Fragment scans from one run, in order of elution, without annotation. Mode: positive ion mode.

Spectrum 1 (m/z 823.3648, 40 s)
| m/z | rel. int. |
|---|---|
| 409.1592 | 27 |
| 437.1934 | 100 |
| 823.3674 | 28 |

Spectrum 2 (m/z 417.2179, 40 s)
| m/z | rel. int. |
|---|---|
| 79.0545 | 2 |
| 108.0878 | 2 |
| 118.0779 | 4 |
| 119.0856 | 69 |
| 120.0876 | 69 |
| 121.0917 | 9 |
| 133.0635 | 7 |
| 135.0792 | 5 |
| 136.0883 | 2 |
| 137.0907 | 2 |
| 276.9228 | 6 |
| 400.2480 | 5 |
| 417.2185 | 100 |

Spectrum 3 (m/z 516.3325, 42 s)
| m/z | rel. int. |
|---|---|
| 100.1106 | 1 |
| 102.1276 | 67 |
| 119.0844 | 1 |
| 327.2459 | 3 |
| 327.2573 | 3 |
| 355.2834 | 13 |
| 410.1683 | 5 |
| 414.9364 | 4 |
| 516.3266 | 100 |

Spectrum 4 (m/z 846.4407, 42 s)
| m/z | rel. int. |
|---|---|
| 119.0844 | 14 |
| 135.0789 | 3 |
| 281.1390 | 6 |
| 295.1139 | 3 |
| 415.2106 | 100 |
| 432.2378 | 53 |
| 846.4371 | 28 |

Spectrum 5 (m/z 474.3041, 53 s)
| m/z | rel. int. |
|---|---|
| 83.0851 | 3 |
| 111.0441 | 4 |
| 129.0537 | 13 |
| 141.0924 | 3 |
| 147.1180 | 2 |
| 193.1260 | 2 |
| 211.1341 | 16 |
| 229.1434 | 16 |
| 247.1456 | 3 |
| 329.2296 | 8 |
| 339.1773 | 8 |
| 357.1884 | 4 |
| 377.3300 | 3 |
| 439.2711 | 12 |
| 457.2774 | 100 |
| 474.3057 | 90 |

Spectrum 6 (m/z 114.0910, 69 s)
| m/z | rel. int. |
|---|---|
| 55.0557 | 1 |
| 69.0737 | 12 |
| 72.0425 | 1 |
| 72.0844 | 2 |
| 79.0567 | 10 |
| 86.0746 | 4 |
| 96.0814 | 1 |
| 114.0918 | 100 |

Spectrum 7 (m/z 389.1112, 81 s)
| m/z | rel. int. |
|---|---|
| 129.0512 | 9 |
| 130.0648 | 5 |
| 149.0435 | 31 |
| 167.0569 | 14 |
| 181.0441 | 8 |
| 190.9985 | 9 |
| 207.0302 | 100 |
| 220.9671 | 16 |
| 223.0626 | 81 |
| 225.0410 | 6 |
| 231.0984 | 13 |
| 265.0127 | 17 |
| 266.9796 | 20 |
| 281.0521 | 77 |
| 297.0832 | 62 |
| 299.0633 | 11 |
| 355.0710 | 12 |
| 371.1016 | 10 |

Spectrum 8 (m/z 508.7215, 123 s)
| m/z | rel. int. |
|---|---|
| 88.1177 | 8 |
| 89.1169 | 8 |
| 102.1258 | 6 |
| 104.1108 | 31 |
| 118.0841 | 6 |
| 124.9958 | 24 |
| 184.0728 | 100 |
| 209.1164 | 4 |
| 323.1104 | 5 |
| 379.1676 | 16 |
| 388.8669 | 5 |
| 490.3354 | 48 |
| 491.2768 | 36 |
| 491.2986 | 24 |

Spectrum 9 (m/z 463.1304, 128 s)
| m/z | rel. int. |
|---|---|
| 207.0275 | 42 |
| 223.0617 | 83 |
| 256.9655 | 14 |
| 268.9828 | 14 |
| 281.0479 | 64 |
| 297.0822 | 50 |
| 341.0127 | 11 |
| 342.0176 | 49 |
| 350.8814 | 5 |
| 355.0670 | 11 |
| 360.9955 | 22 |
| 371.0938 | 100 |
| 371.1200 | 6 |
| 430.0982 | 24 |
| 463.1284 | 55 |

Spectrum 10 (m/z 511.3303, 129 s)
| m/z | rel. int. |
|---|---|
| 86.0971 | 4 |
| 104.1072 | 19 |
| 105.1103 | 5 |
| 124.9998 | 6 |
| 184.0729 | 100 |
| 185.0761 | 29 |
| 258.1096 | 2 |
| 328.2931 | 5 |
| 493.3464 | 44 |
| 509.7328 | 3 |

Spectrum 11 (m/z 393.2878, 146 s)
| m/z | rel. int. |
|---|---|
| 71.0857 | 7 |
| 113.1309 | 2 |
| 149.0230 | 95 |
| 150.0263 | 100 |
| 151.0293 | 65 |
| 167.0344 | 22 |
| 168.0382 | 10 |
| 281.1672 | 6 |

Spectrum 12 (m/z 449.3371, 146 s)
| m/z | rel. int. |
|---|---|
| 59.0623 | 100 |
| 59.0834 | 5 |
| 449.3401 | 97 |

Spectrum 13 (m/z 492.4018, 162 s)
| m/z | rel. int. |
|---|---|
| 60.0844 | 2 |
| 86.0990 | 6 |
| 102.1279 | 100 |
| 124.9989 | 6 |
| 163.0158 | 6 |
| 181.0263 | 3 |
| 251.0470 | 9 |
| 307.1015 | 3 |
| 307.1140 | 7 |
| 363.1708 | 30 |
| 372.2426 | 2 |
| 411.0942 | 4 |
| 419.2110 | 3 |
| 419.2339 | 22 |
| 433.2691 | 28 |
| 475.2989 | 41 |
| 492.4088 | 6 |

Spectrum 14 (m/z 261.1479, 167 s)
| m/z | rel. int. |
|---|---|
| 54.9906 | 4 |
| 56.9694 | 3 |
| 98.9758 | 100 |
| 99.9798 | 31 |
| 100.9720 | 3 |
| 116.9831 | 4 |
| 139.9996 | 21 |
| 141.0020 | 20 |
| 158.0088 | 4 |
| 158.9950 | 33 |
| 159.0311 | 16 |
| 159.9976 | 28 |
| 160.0336 | 12 |
| 177.0079 | 9 |
| 200.0228 | 5 |
| 200.0538 | 2 |
| 201.0267 | 19 |
| 201.0642 | 6 |
| 219.0530 | 3 |
| 220.0203 | 2 |
| 220.0585 | 6 |

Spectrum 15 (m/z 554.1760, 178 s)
| m/z | rel. int. |
|---|---|
| 73.0474 | 3 |
| 207.0316 | 9 |
| 223.0631 | 28 |
| 225.0416 | 3 |
| 266.9985 | 21 |
| 281.0513 | 24 |
| 285.0114 | 3 |
| 297.0826 | 7 |
| 341.0179 | 3 |
| 355.0699 | 70 |
| 371.1011 | 100 |
| 429.0858 | 2 |
| 445.1180 | 3 |
| 519.1372 | 5 |
| 537.1467 | 8 |
| 554.1738 | 19 |

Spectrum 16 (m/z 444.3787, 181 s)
| m/z | rel. int. |
|---|---|
| 59.0627 | 70 |
| 89.0610 | 3 |
| 102.1272 | 3 |
| 121.0661 | 4 |
| 133.0843 | 3 |
| 165.0925 | 2 |
| 209.1160 | 2 |
| 309.2025 | 2 |
| 310.2154 | 21 |
| 315.1790 | 19 |
| 328.2287 | 3 |
| 340.0032 | 2 |
| 427.2524 | 2 |
| 427.3076 | 28 |
| 444.3782 | 100 |

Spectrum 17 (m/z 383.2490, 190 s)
| m/z | rel. int. |
|---|---|
| 59.0620 | 7 |
| 112.9912 | 7 |
| 123.1169 | 4 |
| 218.9379 | 4 |
| 256.9626 | 16 |
| 309.2094 | 100 |
| 322.9773 | 3 |
| 322.9904 | 8 |
| 323.2239 | 26 |
| 325.2737 | 3 |
| 327.2164 | 30 |
| 338.9929 | 9 |
| 339.0102 | 5 |
| 341.0037 | 5 |
| 341.2409 | 5 |
| 359.2386 | 7 |
| 365.2691 | 7 |

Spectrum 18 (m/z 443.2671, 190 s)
| m/z | rel. int. |
|---|---|
| 309.2099 | 100 |
| 327.2227 | 19 |
| 383.2441 | 16 |
| 443.2682 | 75 |

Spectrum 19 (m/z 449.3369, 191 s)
| m/z | rel. int. |
|---|---|
| 59.0625 | 100 |
| 367.2836 | 14 |
| 389.2619 | 4 |
| 449.3355 | 74 |

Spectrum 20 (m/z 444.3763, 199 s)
| m/z | rel. int. |
|---|---|
| 59.0628 | 38 |
| 88.1098 | 5 |
| 121.0630 | 5 |
| 133.0850 | 2 |
| 149.0211 | 3 |
| 177.1140 | 3 |
| 185.1223 | 7 |
| 309.2136 | 28 |
| 310.2139 | 100 |
| 315.1828 | 15 |
| 327.2066 | 7 |
| 327.2226 | 7 |
| 328.2281 | 15 |
| 342.9703 | 3 |
| 384.2389 | 3 |
| 384.2511 | 7 |
| 384.2689 | 4 |
| 409.2480 | 3 |
| 426.2492 | 3 |
| 427.3025 | 15 |
| 427.3208 | 4 |
| 444.3828 | 44 |

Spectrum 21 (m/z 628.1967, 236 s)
| m/z | rel. int. |
|---|---|
| 73.0484 | 3 |
| 207.0325 | 5 |
| 223.0636 | 26 |
| 241.0728 | 4 |
| 266.9989 | 18 |
| 281.0505 | 21 |
| 285.0087 | 2 |
| 297.0826 | 8 |
| 341.0189 | 18 |
| 355.0703 | 95 |
| 371.1016 | 100 |
| 389.1124 | 3 |
| 429.0871 | 15 |
| 445.1191 | 25 |
| 593.1533 | 8 |
| 611.1648 | 6 |
| 628.1934 | 57 |

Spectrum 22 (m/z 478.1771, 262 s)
| m/z | rel. int. |
|---|---|
| 88.1127 | 100 |
| 207.0319 | 7 |
| 221.0841 | 9 |
| 223.0636 | 9 |
| 266.9996 | 13 |
| 281.0512 | 28 |
| 297.0825 | 13 |
| 299.0630 | 2 |
| 355.0699 | 35 |
| 371.1017 | 43 |
| 478.1784 | 9 |

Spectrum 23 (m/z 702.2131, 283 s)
| m/z | rel. int. |
|---|---|
| 73.0483 | 2 |
| 147.0660 | 2 |
| 149.0443 | 2 |
| 207.0322 | 3 |
| 221.0814 | 2 |
| 223.0641 | 14 |
| 266.9988 | 11 |
| 281.0508 | 19 |
| 297.0808 | 11 |
| 299.0607 | 1 |
| 315.0931 | 3 |
| 341.0171 | 27 |
| 355.0695 | 62 |
| 359.0301 | 2 |
| 371.1011 | 61 |
| 415.0386 | 2 |
| 429.0896 | 44 |
| 445.1186 | 45 |
| 463.1312 | 1 |
| 503.1059 | 2 |
| 519.1403 | 3 |
| 651.1393 | 1 |
| 667.1747 | 13 |
| 685.1853 | 2 |
| 702.2133 | 100 |

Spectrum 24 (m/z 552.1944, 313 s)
| m/z | rel. int. |
|---|---|
| 73.0482 | 3 |
| 191.0007 | 3 |
| 207.0318 | 45 |
| 209.0106 | 4 |
| 221.0829 | 4 |
| 223.0635 | 100 |
| 225.0421 | 12 |
| 265.0187 | 3 |
| 266.9990 | 8 |
| 281.0512 | 64 |
| 297.0839 | 8 |
| 299.0623 | 5 |
| 313.1131 | 18 |
| 341.0179 | 27 |
| 355.0715 | 42 |
| 359.0327 | 2 |
| 371.1013 | 25 |
| 429.0904 | 41 |
| 445.1203 | 62 |
| 535.1677 | 15 |
| 552.1948 | 37 |

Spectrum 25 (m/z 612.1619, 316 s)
| m/z | rel. int. |
|---|---|
| 207.0312 | 12 |
| 223.0631 | 26 |
| 225.0450 | 3 |
| 267.0005 | 7 |
| 281.0506 | 100 |
| 297.0824 | 61 |
| 299.0625 | 17 |
| 355.0694 | 86 |
| 371.1019 | 4 |
| 373.0833 | 6 |
| 400.9821 | 8 |
| 457.0101 | 5 |
| 487.0603 | 8 |
| 489.0550 | 8 |
| 505.0884 | 6 |
| 595.1356 | 22 |
| 612.1621 | 69 |

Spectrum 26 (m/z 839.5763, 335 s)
| m/z | rel. int. |
|---|---|
| 449.3556 | 4 |
| 579.5333 | 100 |
| 822.5468 | 11 |
| 839.5765 | 15 |

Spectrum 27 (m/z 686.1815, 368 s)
| m/z | rel. int. |
|---|---|
| 149.0248 | 2 |
| 207.0327 | 5 |
| 223.0621 | 16 |
| 225.0393 | 3 |
| 266.9990 | 6 |
| 281.0504 | 25 |
| 285.0052 | 2 |
| 297.0831 | 11 |
| 299.0678 | 3 |
| 341.0182 | 6 |
| 355.0695 | 65 |
| 371.1006 | 37 |
| 373.0793 | 5 |
| 429.0868 | 16 |
| 430.0880 | 2 |
| 431.0911 | 2 |
| 441.3251 | 1 |
| 474.9993 | 3 |
| 563.0580 | 2 |
| 563.0787 | 2 |
| 579.0948 | 4 |
| 669.1578 | 6 |
| 686.1808 | 100 |

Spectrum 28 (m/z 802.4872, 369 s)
| m/z | rel. int. |
|---|---|
| 391.2960 | 2 |
| 393.2897 | 1 |
| 394.2838 | 3 |
| 412.4164 | 2 |
| 445.2011 | 23 |
| 463.2044 | 4 |
| 463.2240 | 5 |
| 532.2328 | 38 |
| 579.4975 | 2 |
| 579.5325 | 6 |
| 715.4579 | 74 |
| 802.4918 | 100 |

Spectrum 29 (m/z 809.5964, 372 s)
| m/z | rel. int. |
|---|---|
| 59.0630 | 5 |
| 413.2435 | 1 |
| 413.2550 | 1 |
| 451.2180 | 2 |
| 538.2272 | 1 |
| 579.5370 | 3 |
| 721.4673 | 1 |
| 722.4354 | 1 |
| 722.4814 | 20 |
| 764.5581 | 1 |
| 792.5963 | 1 |
| 809.6016 | 100 |

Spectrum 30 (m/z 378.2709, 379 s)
| m/z | rel. int. |
|---|---|
| 86.0953 | 1 |
| 98.9737 | 3 |
| 118.9227 | 2 |
| 162.9462 | 17 |
| 180.9569 | 2 |
| 184.0745 | 2 |
| 185.0822 | 1 |
| 222.0163 | 8 |
| 240.0283 | 2 |
| 255.9758 | 2 |
| 256.9638 | 31 |
| 257.9651 | 30 |
| 258.9630 | 4 |
| 259.1583 | 6 |
| 264.2657 | 10 |
| 274.9776 | 3 |
| 275.9709 | 6 |
| 275.9887 | 1 |
| 276.9400 | 1 |
| 281.0135 | 1 |
| 296.9999 | 2 |
| 308.2176 | 2 |
| 369.2686 | 29 |
| 378.2735 | 100 |

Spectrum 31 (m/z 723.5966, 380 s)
| m/z | rel. int. |
|---|---|
| 510.5216 | 1 |
| 516.5142 | 1 |
| 534.5189 | 1 |
| 540.5321 | 14 |
| 664.5229 | 29 |
| 723.5967 | 100 |

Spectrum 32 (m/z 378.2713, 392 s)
| m/z | rel. int. |
|---|---|
| 118.9202 | 7 |
| 129.0154 | 3 |
| 136.9331 | 2 |
| 149.0211 | 3 |
| 162.9469 | 30 |
| 180.9576 | 14 |
| 184.0726 | 3 |
| 222.0224 | 2 |
| 238.9767 | 5 |
| 246.1539 | 5 |
| 255.9796 | 9 |
| 256.9637 | 38 |
| 257.9649 | 39 |
| 258.9617 | 3 |
| 264.2684 | 19 |
| 274.9785 | 11 |
| 275.9777 | 6 |
| 279.0885 | 3 |
| 297.0119 | 14 |
| 317.9586 | 11 |
| 327.0613 | 3 |
| 369.2683 | 30 |
| 378.2734 | 100 |

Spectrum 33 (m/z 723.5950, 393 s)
| m/z | rel. int. |
|---|---|
| 510.5124 | 2 |
| 516.5184 | 1 |
| 534.5294 | 1 |
| 540.5306 | 13 |
| 664.5220 | 29 |
| 723.5952 | 100 |

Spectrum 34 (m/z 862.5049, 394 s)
| m/z | rel. int. |
|---|---|
| 445.2035 | 20 |
| 463.2184 | 8 |
| 532.2354 | 45 |
| 715.4580 | 78 |
| 716.4515 | 3 |
| 802.4870 | 100 |
| 820.5138 | 6 |
| 862.4970 | 2 |

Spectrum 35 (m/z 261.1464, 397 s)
| m/z | rel. int. |
|---|---|
| 54.9866 | 3 |
| 71.9514 | 3 |
| 98.9758 | 100 |
| 99.9800 | 26 |
| 116.9853 | 3 |
| 140.0019 | 23 |
| 141.0053 | 18 |
| 141.0409 | 5 |
| 142.0340 | 4 |
| 158.9958 | 31 |
| 159.0307 | 19 |
| 159.9998 | 23 |
| 160.0387 | 12 |
| 177.0061 | 4 |
| 178.0121 | 2 |
| 200.0234 | 7 |
| 201.0266 | 9 |
| 201.0615 | 6 |
| 220.0556 | 6 |

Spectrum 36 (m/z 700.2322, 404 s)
| m/z | rel. int. |
|---|---|
| 149.0400 | 5 |
| 207.0362 | 5 |
| 221.0823 | 7 |
| 223.0634 | 12 |
| 267.0003 | 11 |
| 281.0509 | 21 |
| 297.0839 | 9 |
| 299.0635 | 2 |
| 313.1167 | 4 |
| 326.9600 | 1 |
| 341.0141 | 14 |
| 355.0692 | 52 |
| 371.1043 | 56 |
| 400.9819 | 9 |
| 415.0230 | 1 |
| 415.0439 | 3 |
| 415.0575 | 3 |
| 429.0680 | 4 |
| 429.0876 | 4 |
| 429.0962 | 2 |
| 445.1165 | 13 |
| 445.1362 | 2 |
| 489.0571 | 18 |
| 503.1057 | 6 |
| 519.1352 | 7 |
| 537.4910 | 4 |
| 551.5127 | 2 |
| 577.0744 | 3 |
| 577.1326 | 20 |
| 593.1553 | 64 |
| 700.2347 | 100 |

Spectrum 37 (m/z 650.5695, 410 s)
| m/z | rel. int. |
|---|---|
| 88.1132 | 36 |
| 563.3925 | 2 |
| 570.4662 | 6 |
| 633.3391 | 2 |
| 650.5687 | 100 |

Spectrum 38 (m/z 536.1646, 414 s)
| m/z | rel. int. |
|---|---|
| 73.0471 | 3 |
| 147.0660 | 9 |
| 149.0487 | 5 |
| 221.0865 | 8 |
| 223.0637 | 5 |
| 248.9911 | 2 |
| 256.9690 | 2 |
| 265.0236 | 5 |
| 281.0504 | 88 |
| 299.0635 | 12 |
| 326.9648 | 15 |
| 341.0085 | 6 |
| 341.0202 | 4 |
| 415.0359 | 30 |
| 415.9363 | 2 |
| 503.1043 | 33 |
| 519.1426 | 23 |
| 536.1625 | 100 |

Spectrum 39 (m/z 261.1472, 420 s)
| m/z | rel. int. |
|---|---|
| 98.9754 | 100 |
| 99.9786 | 24 |
| 140.0020 | 19 |
| 141.0023 | 13 |
| 141.0384 | 3 |
| 158.9965 | 31 |
| 159.0301 | 7 |
| 159.9999 | 28 |
| 160.0360 | 10 |
| 177.0029 | 6 |
| 201.0272 | 10 |
| 201.0621 | 2 |
| 201.0976 | 4 |
| 220.0531 | 7 |

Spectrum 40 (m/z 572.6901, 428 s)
| m/z | rel. int. |
|---|---|
| 183.1769 | 14 |
| 264.2621 | 11 |
| 266.2758 | 22 |
| 334.2438 | 31 |
| 355.2647 | 19 |
| 355.2851 | 58 |
| 383.3145 | 71 |
| 383.3294 | 13 |
| 411.3252 | 7 |
| 411.3521 | 100 |
| 439.3682 | 35 |
| 563.5039 | 56 |

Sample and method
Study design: Lipidomics of retinal exudates in Coats disease, comparing subretinal fluid and cyst/blood-derived material with plasma from patients and a control. Pooled plasma, lipid standards and experiment pools serve as quality and reference samples.
Run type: standard
Method: positive mode
Material: lipid standards
Study: Metabolomics Workbench ST000669 - GNPS - Characterization of Retinal Exudates in Coats Disease - lipid profile
MassIVE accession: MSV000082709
